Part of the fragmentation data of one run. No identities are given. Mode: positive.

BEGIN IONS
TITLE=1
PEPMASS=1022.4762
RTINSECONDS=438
1022.479 100
925.503 19
924.505 46
595.345 21
496.275 59
468.278 21
397.211 19
383.228 17
284.123 15
245.113 22
END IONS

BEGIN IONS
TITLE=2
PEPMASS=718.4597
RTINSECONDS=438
244.128 28
229.154 39
205.145 18
199.092 13
191.127 19
177.112 62
175.113 12
173.116 16
147.104 27
133.086 100
END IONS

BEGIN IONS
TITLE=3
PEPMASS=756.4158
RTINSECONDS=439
474.279 34
474.163 17
473.275 100
359.136 14
344.186 14
298.104 17
284.161 17
231.077 23
201.125 18
133.087 15
END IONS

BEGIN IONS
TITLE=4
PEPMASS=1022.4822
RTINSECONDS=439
1022.486 100
925.505 47
924.500 71
595.349 39
496.278 78
468.281 24
397.209 22
284.127 22
245.115 27
229.156 24
END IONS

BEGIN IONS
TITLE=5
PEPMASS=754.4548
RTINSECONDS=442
474.278 29
473.276 100
376.223 13
281.185 13
253.191 10
244.129 9
231.079 11
201.123 11
182.118 15
154.123 12
END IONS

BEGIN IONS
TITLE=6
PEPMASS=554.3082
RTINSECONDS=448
455.265 22
427.267 17
360.191 20
342.181 34
281.183 18
263.142 11
245.114 100
182.119 13
154.121 12
133.086 12
END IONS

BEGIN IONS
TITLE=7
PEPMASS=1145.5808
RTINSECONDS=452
1145.581 100
1143.489 8
1143.425 10
627.294 6
540.281 6
392.217 6
376.185 6
341.182 6
327.174 7
326.210 10
END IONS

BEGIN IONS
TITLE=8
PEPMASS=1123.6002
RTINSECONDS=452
653.373 31
652.373 78
583.324 44
540.290 42
539.287 100
511.292 39
472.241 33
392.219 68
344.182 71
295.166 62
END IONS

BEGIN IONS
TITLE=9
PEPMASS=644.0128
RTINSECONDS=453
438.198 32
437.193 100
283.171 9
231.142 10
230.138 35
229.123 10
227.121 9
191.125 19
147.101 20
133.085 24
END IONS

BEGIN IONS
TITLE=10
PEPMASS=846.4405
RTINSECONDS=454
437.193 100
416.213 17
415.211 56
282.142 5
281.140 21
147.064 6
136.084 4
135.080 27
120.089 6
119.086 73
END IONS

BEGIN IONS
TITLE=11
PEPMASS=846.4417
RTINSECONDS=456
437.194 100
416.214 8
415.211 32
282.143 3
281.138 18
229.154 5
147.064 4
135.082 20
120.089 8
119.086 46
END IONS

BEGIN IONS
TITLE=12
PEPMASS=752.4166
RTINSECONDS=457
474.164 10
438.197 33
437.193 100
417.177 24
315.132 7
302.169 7
284.139 9
244.093 12
231.080 10
201.124 9
END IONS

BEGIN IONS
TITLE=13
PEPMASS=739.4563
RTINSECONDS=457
438.193 21
437.192 100
360.158 69
332.163 49
326.148 19
247.076 78
229.155 23
176.037 30
133.087 20
129.100 16
END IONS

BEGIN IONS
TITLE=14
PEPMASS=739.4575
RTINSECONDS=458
473.274 15
438.198 15
437.193 64
360.157 54
332.163 50
326.151 14
247.075 100
219.081 13
176.040 32
129.102 18
END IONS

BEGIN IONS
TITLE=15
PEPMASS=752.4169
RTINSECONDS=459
474.164 24
438.195 19
437.193 100
417.180 50
256.145 13
244.094 12
231.079 15
201.122 14
159.089 11
129.104 11
END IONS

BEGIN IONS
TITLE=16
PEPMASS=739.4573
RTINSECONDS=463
361.159 11
360.160 68
333.167 13
332.163 60
314.153 15
247.075 100
219.079 25
218.150 16
176.038 40
129.102 15
END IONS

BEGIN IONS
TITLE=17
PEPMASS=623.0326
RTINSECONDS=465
623.032 100
558.017 33
541.009 12
540.007 84
477.990 31
475.993 18
455.987 16
415.972 13
413.978 12
393.970 19
END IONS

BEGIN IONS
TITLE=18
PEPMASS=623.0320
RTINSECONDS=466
623.033 100
558.016 32
541.008 13
540.006 92
477.989 39
475.993 23
455.987 18
415.973 16
413.978 15
393.970 20
END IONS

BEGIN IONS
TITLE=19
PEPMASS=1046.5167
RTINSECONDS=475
1046.515 100
814.406 6
584.322 7
549.262 7
486.267 6
438.322 6
435.228 7
376.192 6
356.173 6
274.090 7
END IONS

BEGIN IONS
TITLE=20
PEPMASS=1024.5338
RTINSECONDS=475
653.373 35
652.373 62
583.322 62
539.286 94
511.298 30
393.222 28
392.216 100
373.173 36
295.165 57
245.113 57
END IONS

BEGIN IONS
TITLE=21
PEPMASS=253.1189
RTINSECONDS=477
220.148 9
207.112 100
205.126 8
189.105 16
160.034 7
149.060 7
140.035 41
122.023 9
112.041 76
95.059 7
END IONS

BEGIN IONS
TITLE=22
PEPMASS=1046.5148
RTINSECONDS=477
1046.515 100
1044.464 6
827.429 3
589.298 4
373.167 3
344.186 4
245.117 10
229.155 4
228.131 3
227.097 3
END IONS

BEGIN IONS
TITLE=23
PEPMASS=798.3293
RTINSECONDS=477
798.324 100
711.291 7
574.211 11
461.193 6
459.180 26
362.129 5
344.176 9
244.129 8
229.153 12
227.091 7
END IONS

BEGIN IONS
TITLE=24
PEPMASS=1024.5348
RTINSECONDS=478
652.372 61
583.321 42
540.287 29
539.287 100
511.294 41
393.220 40
392.217 78
373.176 22
295.166 83
245.114 54
END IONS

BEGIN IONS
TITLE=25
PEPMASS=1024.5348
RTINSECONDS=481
652.371 50
583.323 56
540.289 38
539.290 91
511.286 32
392.218 100
373.169 30
314.187 29
295.164 94
245.114 62
END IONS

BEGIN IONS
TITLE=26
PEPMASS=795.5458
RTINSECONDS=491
795.540 87
711.313 19
575.218 17
574.211 51
557.194 14
556.197 17
459.183 100
411.183 29
388.151 18
203.101 56
END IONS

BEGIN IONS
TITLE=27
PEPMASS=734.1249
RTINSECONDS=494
478.294 14
443.232 14
365.217 18
345.163 14
344.163 100
316.169 39
231.078 27
218.150 16
147.111 14
129.103 17
END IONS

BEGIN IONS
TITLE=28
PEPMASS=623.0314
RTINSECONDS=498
623.031 98
558.016 27
541.006 12
540.006 100
477.989 38
475.994 21
455.987 17
415.973 15
413.976 13
393.970 19
END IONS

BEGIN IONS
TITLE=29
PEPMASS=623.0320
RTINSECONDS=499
623.031 98
558.018 36
540.006 100
477.990 39
475.992 20
455.986 20
415.974 16
413.976 17
393.971 21
331.955 12
END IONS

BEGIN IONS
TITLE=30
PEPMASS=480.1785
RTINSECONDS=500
480.174 57
434.211 9
368.094 14
367.092 100
270.044 19
251.136 9
181.061 8
177.127 12
126.035 10
95.084 8
END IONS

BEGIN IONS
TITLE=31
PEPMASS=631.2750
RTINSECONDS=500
283.145 13
259.105 8
258.105 19
241.081 13
240.094 9
230.101 20
229.097 100
184.076 27
183.092 11
130.053 7
END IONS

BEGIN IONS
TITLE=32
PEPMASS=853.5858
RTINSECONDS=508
853.579 100
850.378 6
716.187 5
473.266 5
247.069 5
244.131 11
230.111 5
229.153 22
217.133 7
189.097 5
END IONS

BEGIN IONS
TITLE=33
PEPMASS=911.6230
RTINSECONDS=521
911.626 100
399.218 5
356.094 6
344.181 7
299.107 5
272.158 5
246.127 5
244.128 11
241.152 5
201.148 5
END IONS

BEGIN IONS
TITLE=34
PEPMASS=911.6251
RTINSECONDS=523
911.626 100
909.612 5
908.344 6
878.206 5
781.852 5
615.166 6
587.551 4
481.687 5
263.136 5
230.117 4
END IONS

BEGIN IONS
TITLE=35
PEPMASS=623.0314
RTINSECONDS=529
623.032 89
558.017 32
541.009 12
540.005 100
477.989 39
475.993 21
455.988 17
415.974 14
413.976 11
393.971 22
END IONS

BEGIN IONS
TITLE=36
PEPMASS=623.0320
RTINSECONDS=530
623.031 93
558.018 29
540.005 100
477.989 41
475.992 23
455.986 20
415.972 16
413.977 15
393.970 21
331.955 14
END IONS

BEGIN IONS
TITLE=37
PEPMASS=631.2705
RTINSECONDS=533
485.215 5
283.148 6
276.110 6
259.113 6
258.106 13
241.082 32
229.099 100
184.076 19
183.093 11
147.077 6
END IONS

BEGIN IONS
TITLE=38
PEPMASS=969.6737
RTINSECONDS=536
969.669 100
675.141 6
646.185 5
587.546 5
365.184 6
357.189 5
250.079 5
212.139 5
211.141 6
115.087 5
END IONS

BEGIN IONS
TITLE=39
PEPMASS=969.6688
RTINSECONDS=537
969.667 100
638.954 5
540.152 5
473.281 5
459.267 5
336.126 4
302.149 6
282.204 5
244.132 6
135.121 6
END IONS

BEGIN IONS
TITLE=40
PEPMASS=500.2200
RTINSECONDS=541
371.136 6
370.126 17
369.124 100
324.134 4
261.067 4
255.164 4
166.078 16
165.074 4
132.101 7
119.088 5
END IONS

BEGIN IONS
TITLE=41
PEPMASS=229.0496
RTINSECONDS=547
189.105 5
184.095 5
183.091 100
181.097 5
168.078 8
149.085 5
148.085 10
146.052 5
144.076 6
117.072 7
END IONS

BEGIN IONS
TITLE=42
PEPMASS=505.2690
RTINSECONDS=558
505.262 5
444.350 4
218.133 5
167.057 3
162.067 6
138.049 29
137.056 9
136.053 100
124.113 17
123.119 4
END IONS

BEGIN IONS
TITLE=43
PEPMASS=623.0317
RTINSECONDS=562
623.033 83
558.017 36
541.006 12
540.007 100
477.989 45
475.994 22
455.988 19
415.975 13
413.977 14
393.970 25
END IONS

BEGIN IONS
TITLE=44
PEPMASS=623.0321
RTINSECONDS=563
623.032 92
558.017 31
540.005 100
477.990 38
475.993 20
455.988 21
415.973 15
413.977 15
393.971 20
331.953 11
END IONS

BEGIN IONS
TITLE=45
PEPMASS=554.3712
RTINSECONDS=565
554.372 100
552.632 10
552.283 9
551.636 14
406.211 8
295.275 9
285.146 8
255.152 10
229.153 12
175.131 14
END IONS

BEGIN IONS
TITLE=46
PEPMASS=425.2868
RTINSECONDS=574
425.286 100
378.193 2
325.333 4
324.327 11
315.116 2
203.033 2
173.010 3
172.021 2
171.014 2
151.117 2
END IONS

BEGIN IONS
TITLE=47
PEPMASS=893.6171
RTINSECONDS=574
893.616 100
891.348 4
554.281 3
437.200 4
397.177 3
367.059 3
302.170 3
269.131 3
203.135 3
185.085 3
END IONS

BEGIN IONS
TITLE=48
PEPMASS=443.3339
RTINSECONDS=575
443.332 100
441.335 4
311.125 6
310.119 14
292.105 4
266.129 4
213.073 4
212.147 3
186.089 3
185.077 6
END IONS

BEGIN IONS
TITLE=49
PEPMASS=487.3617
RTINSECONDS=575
487.358 100
485.370 5
444.351 12
427.228 3
311.157 4
232.992 4
213.120 3
185.072 3
170.060 8
115.078 3
END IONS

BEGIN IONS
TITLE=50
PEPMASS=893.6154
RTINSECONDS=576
893.621 100
383.214 9
363.127 6
360.192 6
296.074 7
276.121 6
247.242 8
215.081 6
188.104 6
173.126 7
END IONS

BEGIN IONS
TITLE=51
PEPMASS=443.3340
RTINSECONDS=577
443.334 100
310.119 19
264.118 5
261.124 4
213.067 5
186.077 4
185.074 4
177.167 4
137.063 4
130.063 4
END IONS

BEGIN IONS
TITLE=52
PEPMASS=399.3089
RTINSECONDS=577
399.308 100
397.246 5
336.233 10
311.295 8
292.175 9
291.171 7
286.181 5
273.076 5
267.113 5
213.056 9
END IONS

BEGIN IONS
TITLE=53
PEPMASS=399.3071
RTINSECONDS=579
399.308 100
336.223 22
311.296 9
291.167 8
213.057 12
211.117 7
194.089 7
180.115 8
126.059 7
120.083 8
END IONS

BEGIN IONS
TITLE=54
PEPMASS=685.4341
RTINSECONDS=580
685.432 100
683.332 3
497.277 3
363.101 4
357.123 2
302.150 2
267.114 3
230.113 7
229.145 3
104.054 2
END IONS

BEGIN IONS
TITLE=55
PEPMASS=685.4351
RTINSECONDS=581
685.434 100
497.265 3
496.266 2
415.201 1
348.208 1
324.137 2
230.119 2
201.136 2
197.132 1
184.077 2
END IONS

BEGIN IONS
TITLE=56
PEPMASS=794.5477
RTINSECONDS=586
664.457 32
663.452 66
608.393 31
607.390 92
552.332 20
551.326 100
496.269 21
495.265 64
439.200 11
132.101 21
END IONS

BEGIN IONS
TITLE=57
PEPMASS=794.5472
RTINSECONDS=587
664.455 25
663.450 65
608.393 39
607.389 97
553.332 11
552.332 34
551.327 100
496.270 27
495.265 76
132.101 18
END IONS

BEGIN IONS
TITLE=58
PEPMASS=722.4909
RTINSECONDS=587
685.434 100
664.457 10
663.452 27
608.392 19
607.391 55
552.333 25
551.329 68
496.266 24
495.266 64
439.203 10
END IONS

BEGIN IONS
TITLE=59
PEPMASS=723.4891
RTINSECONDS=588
686.438 25
685.435 100
663.453 20
608.394 14
607.391 34
552.332 15
551.329 44
496.270 16
495.267 43
439.202 8
END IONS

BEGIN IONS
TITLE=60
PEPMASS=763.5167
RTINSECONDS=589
663.450 14
608.388 9
607.389 16
551.332 19
495.265 12
244.124 10
102.090 9
102.074 7
101.072 100
98.073 10
END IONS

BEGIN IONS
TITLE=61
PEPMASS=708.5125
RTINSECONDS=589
664.451 19
663.459 43
609.398 14
608.392 40
607.390 76
552.333 39
551.329 100
496.273 52
495.266 87
439.202 16
END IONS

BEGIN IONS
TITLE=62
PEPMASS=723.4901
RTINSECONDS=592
686.438 25
685.435 100
664.457 11
663.454 23
608.393 18
607.390 43
552.331 21
551.327 55
496.269 17
495.265 52
END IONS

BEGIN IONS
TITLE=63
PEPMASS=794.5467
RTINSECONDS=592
664.455 27
663.452 58
608.392 40
607.390 82
552.331 33
551.329 100
496.270 19
495.265 74
439.203 10
132.102 19
END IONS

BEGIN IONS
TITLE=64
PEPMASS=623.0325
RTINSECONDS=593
623.032 96
558.017 35
541.008 14
540.006 100
477.989 44
475.993 23
455.988 20
415.974 16
413.975 15
393.971 24
END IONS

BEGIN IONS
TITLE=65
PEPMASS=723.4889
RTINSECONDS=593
686.439 26
685.434 100
664.456 11
663.451 24
608.393 19
607.391 45
552.332 21
551.327 58
496.269 18
495.266 55
END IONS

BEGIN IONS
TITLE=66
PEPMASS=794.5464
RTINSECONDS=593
664.458 26
663.454 58
608.396 34
607.390 81
552.330 32
551.329 100
496.269 17
495.266 63
439.204 10
132.101 15
END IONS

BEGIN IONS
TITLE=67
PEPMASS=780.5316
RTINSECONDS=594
664.454 32
663.456 61
608.393 42
607.389 94
552.331 45
551.326 100
496.270 31
495.265 86
118.086 22
116.070 12
END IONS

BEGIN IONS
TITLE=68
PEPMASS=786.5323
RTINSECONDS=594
663.457 7
608.392 9
607.390 12
552.335 5
551.330 15
496.271 5
495.267 15
439.205 4
125.082 25
124.087 100
END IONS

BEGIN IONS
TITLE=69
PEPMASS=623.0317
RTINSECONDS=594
623.033 100
558.016 32
540.006 95
477.989 38
475.993 22
455.988 18
415.972 16
413.975 13
393.971 21
331.954 13
END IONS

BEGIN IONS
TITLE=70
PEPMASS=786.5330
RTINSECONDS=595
663.451 10
608.390 6
607.392 16
552.334 8
551.328 19
496.265 5
495.265 15
126.072 4
125.084 29
124.087 100
END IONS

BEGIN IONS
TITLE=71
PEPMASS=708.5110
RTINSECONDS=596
664.455 16
663.453 53
609.391 11
608.392 29
607.391 74
552.331 33
551.328 100
496.268 39
495.265 98
439.203 17
END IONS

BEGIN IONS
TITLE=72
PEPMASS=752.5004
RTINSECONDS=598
686.441 13
685.444 21
664.457 17
663.451 46
608.394 39
607.390 70
552.331 41
551.325 100
496.267 29
495.266 82
END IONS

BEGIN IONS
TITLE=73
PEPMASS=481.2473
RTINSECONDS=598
481.249 100
479.273 3
478.269 6
425.180 10
413.194 3
294.167 3
275.082 5
235.044 3
187.113 3
186.089 3
END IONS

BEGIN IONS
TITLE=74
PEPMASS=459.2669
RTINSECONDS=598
459.266 6
457.348 52
404.210 13
403.202 62
348.144 12
347.142 100
292.087 15
291.080 75
221.028 6
175.020 6
END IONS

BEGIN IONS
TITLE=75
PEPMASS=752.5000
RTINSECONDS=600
685.437 15
664.458 15
663.452 39
608.391 28
607.391 82
552.335 35
551.328 100
496.268 24
495.267 62
439.200 15
END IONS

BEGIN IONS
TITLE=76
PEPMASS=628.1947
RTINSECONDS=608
359.028 44
357.069 20
356.070 26
355.071 100
303.020 20
300.063 21
299.060 57
285.010 55
225.043 42
223.063 66
END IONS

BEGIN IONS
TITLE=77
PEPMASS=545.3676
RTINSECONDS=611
545.364 100
494.010 6
447.312 6
429.288 6
371.238 6
327.095 7
215.162 13
211.143 6
183.147 6
157.123 10
END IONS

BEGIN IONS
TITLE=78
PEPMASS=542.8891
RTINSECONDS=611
540.539 28
487.333 21
429.280 38
371.242 65
311.294 31
295.192 30
256.261 39
215.164 68
175.133 33
157.122 100
END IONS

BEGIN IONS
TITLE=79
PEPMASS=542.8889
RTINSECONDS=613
540.536 55
371.239 35
311.295 48
256.270 31
233.170 29
215.166 25
191.183 21
158.127 22
157.122 100
115.077 24
END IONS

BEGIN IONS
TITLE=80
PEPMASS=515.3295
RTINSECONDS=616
460.268 7
459.268 17
404.207 32
403.203 100
348.142 13
347.139 81
292.085 9
291.077 49
215.052 9
197.035 11
END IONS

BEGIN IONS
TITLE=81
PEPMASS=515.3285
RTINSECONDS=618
460.267 8
459.263 25
404.205 19
403.202 100
348.145 21
347.141 72
291.080 32
197.119 8
197.032 9
147.114 8
END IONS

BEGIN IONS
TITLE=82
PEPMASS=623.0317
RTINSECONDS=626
623.031 100
558.016 37
541.010 13
540.006 98
477.989 40
475.993 21
455.988 20
415.970 15
413.976 16
393.970 23
END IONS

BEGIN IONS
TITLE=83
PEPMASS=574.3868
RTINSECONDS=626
574.387 100
429.286 4
371.242 5
353.230 5
295.195 4
229.149 4
215.164 9
158.128 4
157.124 15
115.077 4
END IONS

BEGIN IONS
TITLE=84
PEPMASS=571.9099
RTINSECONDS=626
569.573 32
568.566 34
487.320 20
429.285 38
353.226 29
284.302 21
229.155 21
215.163 31
158.126 33
157.120 100
END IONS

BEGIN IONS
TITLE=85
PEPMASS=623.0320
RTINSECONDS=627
623.032 92
558.016 35
541.009 12
540.006 100
477.990 34
475.993 25
455.988 22
415.973 13
413.977 13
393.971 21
END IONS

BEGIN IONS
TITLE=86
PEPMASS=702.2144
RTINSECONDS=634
371.102 23
359.029 62
357.070 20
356.070 32
355.070 100
299.061 60
285.011 31
225.044 30
223.064 58
167.055 21
END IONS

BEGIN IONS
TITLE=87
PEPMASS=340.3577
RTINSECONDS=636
340.359 100
338.285 12
294.174 8
238.182 5
228.230 6
181.090 7
180.098 5
134.094 5
116.108 5
102.090 16
END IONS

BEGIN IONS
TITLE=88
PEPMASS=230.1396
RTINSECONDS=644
230.140 23
190.106 6
189.097 8
184.092 18
183.090 100
172.083 20
159.086 7
148.087 38
139.079 6
130.081 7
END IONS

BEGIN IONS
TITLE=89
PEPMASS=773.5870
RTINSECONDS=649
773.586 100
495.281 5
455.293 6
445.219 5
442.283 6
299.276 5
249.155 5
220.179 10
219.176 48
115.048 6
END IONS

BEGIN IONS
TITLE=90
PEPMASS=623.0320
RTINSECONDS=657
623.031 96
558.014 30
540.004 100
477.989 39
475.995 24
455.985 24
415.971 18
413.977 16
393.971 21
351.961 11
END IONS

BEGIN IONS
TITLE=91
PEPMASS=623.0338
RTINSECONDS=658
623.033 97
558.016 35
540.006 100
477.989 39
475.994 25
455.988 21
415.971 13
413.976 14
393.972 20
331.954 16
END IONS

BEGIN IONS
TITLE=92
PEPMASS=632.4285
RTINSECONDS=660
632.432 100
527.357 3
487.320 5
429.281 4
371.237 4
295.191 5
233.173 3
215.166 9
206.134 5
157.124 16
END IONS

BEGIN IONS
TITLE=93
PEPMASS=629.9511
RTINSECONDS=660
429.284 24
371.238 18
353.227 13
295.191 13
273.206 21
216.165 18
215.166 47
158.126 13
157.123 100
115.077 23
END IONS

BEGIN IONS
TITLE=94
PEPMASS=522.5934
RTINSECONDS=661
522.597 100
313.029 6
268.074 6
261.087 5
249.178 5
213.111 5
207.136 5
160.038 7
137.101 5
132.102 8
END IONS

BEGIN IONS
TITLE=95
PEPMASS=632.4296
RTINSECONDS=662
632.428 100
629.565 4
603.406 3
527.354 2
430.285 2
429.279 3
353.231 4
273.208 3
215.165 8
157.123 14
END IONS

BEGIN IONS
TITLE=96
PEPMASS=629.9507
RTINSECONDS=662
546.370 9
429.280 21
372.253 15
371.232 17
233.174 15
216.167 12
215.165 35
206.136 10
157.124 100
100.085 12
END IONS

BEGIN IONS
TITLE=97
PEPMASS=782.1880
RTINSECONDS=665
782.191 100
361.023 24
357.064 64
356.069 25
355.068 33
303.018 22
301.064 45
299.066 28
285.011 26
223.062 23
END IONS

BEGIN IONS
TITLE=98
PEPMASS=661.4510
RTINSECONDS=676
661.455 100
659.483 7
371.239 13
244.130 15
215.162 20
195.102 10
176.066 7
158.122 8
157.121 20
124.088 7
END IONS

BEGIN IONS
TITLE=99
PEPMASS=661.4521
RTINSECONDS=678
661.454 100
429.283 7
405.232 5
371.239 8
353.239 5
296.195 4
291.218 6
215.165 9
158.124 9
157.122 28
END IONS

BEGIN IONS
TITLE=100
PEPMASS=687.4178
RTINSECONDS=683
687.415 100
685.432 28
684.008 6
541.143 6
515.362 12
407.150 5
335.175 6
201.142 6
112.051 7
END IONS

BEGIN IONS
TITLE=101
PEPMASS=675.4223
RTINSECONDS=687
675.424 100
673.412 8
673.322 7
672.269 7
446.173 6
367.138 10
351.225 6
229.150 8
215.070 6
188.038 6
END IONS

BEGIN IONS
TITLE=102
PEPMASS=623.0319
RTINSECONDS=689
623.029 78
558.015 36
540.006 100
477.990 34
475.989 29
455.991 23
415.972 23
413.978 15
393.975 23
351.960 12
END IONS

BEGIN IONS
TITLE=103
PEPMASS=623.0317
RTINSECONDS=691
623.033 73
558.015 34
540.005 100
477.990 34
475.992 32
455.987 18
415.971 24
393.973 25
351.964 17
290.928 17
END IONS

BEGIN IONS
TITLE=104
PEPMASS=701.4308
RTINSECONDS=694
701.430 100
661.039 4
656.331 4
401.160 4
227.087 4
142.083 4
END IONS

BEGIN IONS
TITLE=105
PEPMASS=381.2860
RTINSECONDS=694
381.288 100
336.227 81
292.172 21
291.171 53
265.152 12
263.135 12
234.111 50
226.160 13
180.099 17
126.091 20
END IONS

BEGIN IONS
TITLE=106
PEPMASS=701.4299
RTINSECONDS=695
701.427 100
699.620 5
699.338 4
343.244 4
132.107 5
126.091 5
END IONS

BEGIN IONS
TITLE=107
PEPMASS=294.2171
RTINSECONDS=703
294.219 36
250.166 20
249.161 100
248.147 13
247.140 32
221.163 34
191.118 11
165.105 7
137.072 13
125.071 10
END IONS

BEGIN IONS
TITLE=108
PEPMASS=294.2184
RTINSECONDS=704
250.162 20
249.159 100
248.145 11
247.144 33
221.167 25
191.120 13
162.097 10
137.070 19
134.096 13
125.070 26
END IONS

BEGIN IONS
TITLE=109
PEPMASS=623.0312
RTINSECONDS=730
623.033 67
558.021 13
541.002 9
540.008 100
478.973 9
477.988 32
475.997 14
455.986 12
393.967 23
289.942 9
END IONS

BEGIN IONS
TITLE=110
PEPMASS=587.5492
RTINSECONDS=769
587.550 100
584.201 5
259.129 5
223.104 6
199.112 5
176.068 14
END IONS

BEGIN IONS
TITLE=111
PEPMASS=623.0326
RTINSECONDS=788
623.032 90
558.015 32
540.006 100
477.989 40
475.994 21
455.987 21
415.970 17
413.977 16
393.971 22
331.954 13
END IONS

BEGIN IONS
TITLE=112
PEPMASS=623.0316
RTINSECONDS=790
623.031 100
558.016 30
540.006 93
477.990 35
475.995 25
455.989 19
415.972 16
413.977 15
393.970 20
331.953 14
END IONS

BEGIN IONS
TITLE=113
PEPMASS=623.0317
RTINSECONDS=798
623.031 95
558.016 34
540.005 100
477.988 37
475.993 23
455.986 22
415.972 15
413.976 13
393.970 21
331.954 12
END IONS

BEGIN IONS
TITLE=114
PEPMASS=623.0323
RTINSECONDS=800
623.031 100
558.017 30
541.008 12
540.006 96
477.988 38
475.993 20
455.987 17
415.973 10
413.975 11
393.971 21
END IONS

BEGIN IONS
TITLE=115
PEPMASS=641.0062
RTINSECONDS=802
622.026 36
615.999 15
602.022 100
568.129 15
505.817 15
489.037 14
413.983 14
381.088 14
359.148 20
230.117 23
END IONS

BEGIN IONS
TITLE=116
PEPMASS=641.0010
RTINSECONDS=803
622.030 88
609.348 22
602.026 100
540.029 25
449.180 28
391.231 22
368.880 25
320.807 22
155.085 27
108.056 22
END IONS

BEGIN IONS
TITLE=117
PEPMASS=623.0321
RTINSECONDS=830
623.032 91
558.017 31
540.006 100
477.989 39
475.994 23
455.987 18
415.973 12
413.976 14
393.970 21
331.954 11
END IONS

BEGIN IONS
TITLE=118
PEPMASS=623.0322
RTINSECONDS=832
623.032 100
558.016 34
541.009 13
540.006 95
477.990 35
475.994 23
455.988 20
415.973 14
413.977 16
393.971 21
END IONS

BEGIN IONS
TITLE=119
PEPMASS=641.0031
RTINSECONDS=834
626.041 23
603.042 28
602.021 100
582.020 29
540.016 30
366.031 24
233.122 25
211.141 27
195.079 23
169.101 23
END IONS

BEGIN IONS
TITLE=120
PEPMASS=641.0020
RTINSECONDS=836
622.043 18
602.024 100
582.032 29
518.004 24
373.968 13
305.143 16
229.151 12
END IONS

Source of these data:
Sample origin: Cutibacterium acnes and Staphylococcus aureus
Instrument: maXis
Extract: methanol-water (4:1)
Method: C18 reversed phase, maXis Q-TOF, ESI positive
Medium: BHI with XAD16
Material: culture XAD16 extract
Setting: anaerobic
Strain: KPA171202 and JE2
Treatment: coculture
Data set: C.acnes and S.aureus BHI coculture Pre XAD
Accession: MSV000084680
